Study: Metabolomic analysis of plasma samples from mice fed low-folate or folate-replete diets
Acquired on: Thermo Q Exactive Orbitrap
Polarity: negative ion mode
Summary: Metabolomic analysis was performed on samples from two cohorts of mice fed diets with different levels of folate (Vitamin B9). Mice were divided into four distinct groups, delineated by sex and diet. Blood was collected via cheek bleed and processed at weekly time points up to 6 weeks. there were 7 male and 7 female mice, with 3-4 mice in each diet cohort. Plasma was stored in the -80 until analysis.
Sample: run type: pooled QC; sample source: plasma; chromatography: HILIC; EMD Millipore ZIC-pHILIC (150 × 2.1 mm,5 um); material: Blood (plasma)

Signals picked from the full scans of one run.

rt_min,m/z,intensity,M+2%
1.84,385.224,1.0e5,-
1.84,291.627,9.3e4,-
1.84,477.283,9.2e4,-
1.84,223.134,8.6e4,-
1.84,522.358,8.6e4,-
1.84,215.166,7.5e4,-
1.84,873.676,6.6e4,-
1.84,520.342,5.9e4,-
1.84,458.240,5.4e4,-
1.84,332.038,5.0e4,-
1.84,254.104,4.1e4,-
1.84,236.174,3.9e4,-
1.84,463.344,3.9e4,-
1.84,550.316,3.9e4,-
1.84,270.216,3.7e4,-
1.84,191.108,3.1e4,-
1.86,213.150,1.1e5,-
1.86,205.160,9.0e4,-
1.86,250.145,8.7e4,-
1.86,329.171,8.3e4,-
1.86,269.140,8.1e4,-
1.86,193.091,7.8e4,-
1.86,542.327,7.7e4,-
1.86,315.255,7.1e4,-
1.86,481.314,6.7e4,-
1.86,209.119,5.0e4,-
1.86,339.255,4.8e4,-
1.86,211.171,4.6e4,-
1.86,377.201,4.2e4,-
1.86,266.140,3.9e4,-
1.86,240.161,3.4e4,-
1.86,137.025,3.0e4,-
1.88,460.259,1.1e5,-
1.88,152.996,7.8e4,-
1.88,602.311,7.4e4,-
1.88,251.166,6.8e4,-
1.88,143.916,5.8e4,-
1.88,252.161,5.3e4,-
1.88,226.182,5.1e4,-
1.88,251.130,4.8e4,-
1.88,386.183,4.3e4,-
1.88,461.161,3.0e4,-
1.88,503.301,2.5e4,-
1.90,518.326,1.3e5,-
1.90,183.139,9.3e4,-
1.90,180.019,6.2e4,-
1.90,492.310,4.7e4,-
1.90,312.255,4.0e4,-
1.90,482.240,3.8e4,-
1.90,287.223,3.6e4,-
1.90,337.240,3.3e4,-
1.90,197.082,3.2e4,-
1.91,226.145,1.2e5,-
1.91,193.124,8.9e4,-
1.91,149.097,6.2e4,-
1.91,483.252,5.9e4,-
1.91,328.250,4.4e4,-
1.91,462.273,3.7e4,-
1.91,330.266,3.6e4,-
1.91,371.209,2.8e4,-
1.93,359.191,1.2e5,-
1.93,185.119,6.4e4,-
1.93,187.135,5.5e4,-
1.93,468.251,5.5e4,-
1.93,455.219,5.2e4,-
1.93,488.279,4.8e4,-
1.93,484.259,4.2e4,-
1.93,329.234,4.0e4,-
1.93,327.255,3.7e4,-
1.93,132.057,3.3e4,-
1.95,464.278,1.1e5,-
1.95,270.208,9.2e4,-
1.95,328.156,5.0e4,-
1.95,211.134,4.6e4,-
1.95,490.295,4.4e4,-
1.95,566.327,4.0e4,-
1.95,335.224,2.7e4,-
1.97,431.219,8.7e4,-
1.97,578.311,6.9e4,-
1.97,495.330,6.0e4,-
1.97,222.114,5.9e4,-
1.97,177.092,4.6e4,-
1.97,349.003,4.3e4,-
1.97,94.984,4.2e4,-
1.97,95.025,3.5e4,-
1.97,661.390,2.9e4,-
1.99,224.130,5.3e4,-
1.99,325.239,5.2e4,-
1.99,512.269,4.5e4,-
1.99,256.192,3.4e4,-
1.99,199.135,3.3e4,-
1.99,201.114,2.9e4,-
1.99,194.119,2.7e4,-
2.01,199.007,9.7e4,-
2.01,187.089,4.2e4,-
2.01,251.998,4.1e4,-
2.01,301.007,2.6e4,-
2.03,311.224,6.7e4,-
2.03,345.208,3.6e4,-
2.03,343.214,3.1e4,-
2.03,139.052,2.2e4,-
2.05,375.186,1.1e5,-
2.05,208.098,3.0e4,-
2.05,118.041,2.8e4,-
2.05,260.130,2.4e4,-
2.05,275.093,1.9e4,-
2.05,125.061,1.8e4,-
2.07,309.208,6.2e4,-
2.07,416.143,3.5e4,-
2.09,333.008,7.0e4,-
2.09,405.266,5.3e4,-
2.09,213.093,4.7e4,-
2.09,226.007,4.3e4,-
2.09,225.150,3.8e4,-
2.09,415.198,3.3e4,-
2.09,227.005,2.9e4,-
2.09,136.041,2.6e4,-
2.09,96.970,2.5e4,-
2.11,583.258,8.0e4,-
2.11,305.144,5.0e4,-
2.11,297.208,3.4e4,-
2.11,337.040,2.9e4,-
2.11,132.930,2.8e4,-
2.13,391.286,1.3e5,-
2.13,304.024,1.1e5,-
2.13,295.192,5.4e4,-
2.13,125.097,2.7e4,-
2.13,245.140,2.3e4,-
2.13,170.029,2.2e4,-
2.13,145.124,1.8e4,-
2.15,141.092,9.7e4,-
2.15,285.208,6.7e4,-
2.15,319.123,6.6e4,-
2.15,186.114,6.3e4,-
2.15,159.103,5.6e4,-
2.15,173.119,4.1e4,-
2.15,269.103,4.0e4,-
2.15,499.308,3.0e4,-
2.15,82.041,2.6e4,-
2.15,305.177,2.2e4,-
2.15,197.082,2.0e4,-
2.15,107.050,1.9e4,-
2.17,264.034,1.3e5,-
2.17,282.045,1.1e5,-
2.17,281.176,1.1e5,-
2.17,269.176,1.1e5,-
2.17,378.242,1.1e5,-
2.17,179.035,9.2e4,-
2.17,419.012,8.7e4,-
2.17,267.161,8.5e4,-
2.17,237.186,8.2e4,-
2.17,303.128,8.2e4,-
2.17,127.077,8.0e4,-
2.17,210.114,5.4e4,-
2.17,227.093,5.2e4,-
2.17,377.271,4.8e4,-
2.17,145.087,4.4e4,-
2.17,265.120,4.2e4,-
2.17,258.172,4.1e4,-
2.17,163.077,3.8e4,-
2.17,187.098,3.3e4,-
2.17,111.045,3.0e4,-
2.17,196.098,2.8e4,-
2.17,249.186,2.8e4,-
2.17,152.072,2.7e4,-
2.17,184.098,2.6e4,-
2.17,297.171,2.6e4,-
2.17,344.209,2.3e4,-
2.17,193.087,2.0e4,-
2.17,173.083,1.8e4,-
2.19,412.118,1.1e5,-
2.19,267.124,8.6e4,-
2.19,321.139,8.3e4,-
2.19,255.161,8.1e4,-
2.19,167.021,7.8e4,-
2.19,207.013,7.6e4,-
2.19,240.125,7.4e4,-
2.19,293.107,6.7e4,-
2.19,298.167,6.5e4,-
2.19,183.103,6.5e4,-
2.19,228.126,5.3e4,-
2.19,149.061,5.0e4,-
2.19,99.009,4.9e4,-
2.19,256.156,4.6e4,-
2.19,212.130,4.5e4,-
2.19,182.046,4.4e4,-
2.19,213.077,4.2e4,-
2.19,236.093,3.8e4,-
2.19,226.109,3.4e4,-
2.19,491.339,3.2e4,-
2.19,225.077,2.9e4,-
2.19,223.109,2.7e4,-
2.19,229.109,1.8e4,-
2.21,411.091,8.2e4,-
2.21,390.054,7.8e4,-
2.21,429.178,7.3e4,-
2.21,164.036,1.9e4,-
2.21,181.062,1.8e4,-
2.23,243.161,4.1e4,-
2.23,122.073,3.0e4,-
2.23,246.992,2.3e4,-
2.23,325.166,2.0e4,-
2.25,195.906,5.8e4,-
2.25,321.148,5.3e4,-
2.25,202.109,2.6e4,-
2.25,268.029,1.9e4,-
2.25,198.078,1.6e4,-
2.27,272.884,1.1e5,-
2.27,295.131,5.3e4,-
2.27,191.020,4.3e4,-
2.27,273.884,2.5e4,-
2.27,380.048,2.1e4,-
2.27,199.062,2.1e4,-
2.29,196.904,2.2e4,-
2.29,327.986,1.5e4,-
2.31,242.050,3.3e4,-
2.31,166.047,2.7e4,-
2.31,97.030,1.7e4,-
2.31,239.998,1.7e4,-
2.31,125.025,1.6e4,-
2.33,130.088,2.1e4,-
2.33,118.051,1.8e4,-
2.33,248.003,1.7e4,-
2.33,194.083,1.7e4,-
2.35,200.130,6.5e4,-
2.35,350.862,2.5e4,-
2.35,219.165,1.8e4,-
2.35,88.004,1.6e4,-
2.35,170.834,1.5e4,-
2.37,167.072,1.7e4,-
2.39,213.964,9.7e4,-
2.39,203.002,2.4e4,-
2.39,395.993,1.8e4,-
2.39,471.010,1.6e4,-
2.39,187.108,1.5e4,-
2.41,222.027,1.1e5,-
2.41,172.983,3.2e4,-
2.41,166.049,2.8e4,-
2.41,167.054,2.6e4,-
2.41,166.041,1.8e4,-
2.41,274.881,1.8e4,-
2.41,219.168,1.7e4,-
2.41,234.933,1.6e4,-
2.43,137.025,5.0e4,-
2.43,166.062,3.1e4,-
2.43,94.984,2.7e4,-
2.43,200.952,1.8e4,-
2.43,78.967,1.7e4,-
2.45,79.957,6.7e4,-
2.45,173.991,4.8e4,-
2.45,424.935,2.4e4,-
2.45,141.067,1.8e4,-
2.45,178.055,1.5e4,-
2.47,96.970,1.6e4,-
2.47,172.106,1.5e4,-
2.49,128.072,1.7e4,-
2.51,227.998,2.7e4,-
2.51,74.025,2.3e4,-
2.51,149.001,2.1e4,-
2.51,139.052,2.1e4,-
2.51,136.017,1.8e4,-
2.51,219.187,1.5e4,-
2.51,283.802,1.5e4,-
2.53,171.013,7.2e4,-
2.53,230.140,2.3e4,-
2.55,93.019,2.2e4,-
2.55,133.066,1.8e4,-
2.57,366.033,6.4e4,-
2.57,92.022,4.1e4,-
2.59,165.056,3.8e4,-
2.59,321.045,2.7e4,-
2.59,230.997,2.4e4,-
2.59,93.001,2.1e4,-
2.59,219.165,1.8e4,-
2.59,227.166,1.6e4,-
2.61,242.177,6.1e4,-
2.61,194.083,2.0e4,-
2.61,198.114,1.7e4,-
2.61,274.881,1.7e4,-
2.61,207.140,1.6e4,-
2.63,202.018,3.0e4,-
2.63,92.026,2.7e4,-
2.63,221.936,1.7e4,-
2.65,249.023,8.2e4,-
2.65,131.072,7.6e4,-
2.65,145.124,1.7e4,-
2.67,253.018,1.3e5,-
2.67,126.056,2.2e4,-
2.67,153.067,2.1e4,-
2.69,94.984,2.5e4,-
2.71,158.083,7.6e4,-
2.71,193.070,3.3e4,-
2.71,248.006,2.6e4,-
2.71,181.992,2.4e4,-
2.71,253.145,1.8e4,-
2.71,412.075,1.8e4,-
2.71,339.201,1.6e4,-
2.71,155.035,1.5e4,-
2.73,110.073,1.8e4,-
2.73,240.144,1.7e4,-
2.75,173.987,2.7e4,-
2.75,562.815,1.7e4,-
2.75,197.155,1.6e4,-
2.75,148.041,1.6e4,-
2.77,469.013,2.1e4,-
2.77,219.187,1.5e4,-
2.77,168.837,1.4e4,-
2.79,156.031,5.8e4,-
2.79,241.966,2.0e4,-
2.82,376.038,3.1e4,-
2.82,166.023,1.7e4,-
2.82,226.019,1.6e4,-
2.84,202.073,1.2e5,-
2.86,471.010,1.7e4,-
2.86,71.014,1.5e4,-
2.86,116.072,1.5e4,-
2.88,216.125,4.6e4,-
2.88,109.030,2.7e4,-
2.88,123.045,1.6e4,-
2.90,421.009,2.2e4,-
2.90,459.295,2.2e4,-
2.90,303.234,1.7e4,-
2.90,236.911,1.5e4,-
2.92,121.066,1.6e4,-
2.94,502.847,1.5e4,-
2.94,420.171,1.5e4,-
2.96,246.992,8.6e4,-
2.96,398.102,2.5e4,-
2.96,249.089,1.7e4,-
2.96,429.177,1.7e4,-
2.96,111.057,1.6e4,-
2.98,125.036,7.2e4,-
2.98,279.996,5.8e4,-
2.98,214.109,1.9e4,-
3.00,352.017,1.7e4,-
3.00,412.092,1.6e4,-
3.00,199.062,1.6e4,-
3.02,79.957,4.8e4,-
3.02,238.970,2.0e4,-
3.02,188.093,1.9e4,-
3.02,184.968,1.8e4,-
3.02,296.115,1.7e4,-
3.02,115.004,1.6e4,-
3.02,155.002,1.5e4,-
3.04,178.051,1.3e5,-
3.04,190.055,9.3e4,-
3.04,188.036,3.2e4,-
3.04,244.029,2.8e4,-
3.04,201.114,2.6e4,-
3.04,377.984,1.9e4,-
3.04,88.004,1.6e4,-
3.04,327.986,1.6e4,-
3.04,241.084,1.6e4,-
3.06,417.120,4.8e4,-
3.06,337.040,4.3e4,-
3.06,144.046,3.7e4,-
3.06,172.001,2.2e4,-
3.06,176.930,1.7e4,-
3.06,350.862,1.7e4,-
3.08,428.113,3.5e4,-
3.08,122.073,2.6e4,-
3.08,137.061,1.5e4,-
3.08,273.884,1.4e4,-
3.12,125.097,2.3e4,-
3.14,419.059,2.6e4,-
3.14,80.012,1.6e4,-
3.16,260.929,3.1e4,-
3.16,234.933,1.8e4,-
3.16,219.165,1.6e4,-
3.18,245.094,8.1e4,-
3.18,360.080,4.3e4,-
3.18,151.052,2.4e4,-
3.18,321.148,1.9e4,-
3.20,203.998,1.0e5,-
3.20,96.970,1.9e4,-
3.20,196.098,1.7e4,-
3.22,218.046,3.3e4,-
3.22,184.968,1.9e4,-
3.22,294.889,1.7e4,-
3.22,115.004,1.6e4,-
3.22,263.060,1.6e4,-
3.24,327.073,2.2e4,-
3.26,176.039,4.0e4,-
3.26,167.054,2.9e4,-
3.28,285.800,2.4e4,-
3.28,415.876,2.4e4,-
3.28,476.840,2.2e4,-
3.28,266.152,1.6e4,-
3.28,149.098,1.5e4,-
3.28,118.051,1.4e4,-
3.28,123.045,1.4e4,-
3.30,138.988,2.2e4,-
3.30,225.077,1.8e4,-
3.30,166.041,1.5e4,-
3.30,156.952,1.5e4,-
3.32,370.870,3.6e4,-
3.32,227.104,1.6e4,-
3.32,155.002,1.6e4,-
3.32,216.965,1.6e4,-
3.34,414.877,6.8e4,-
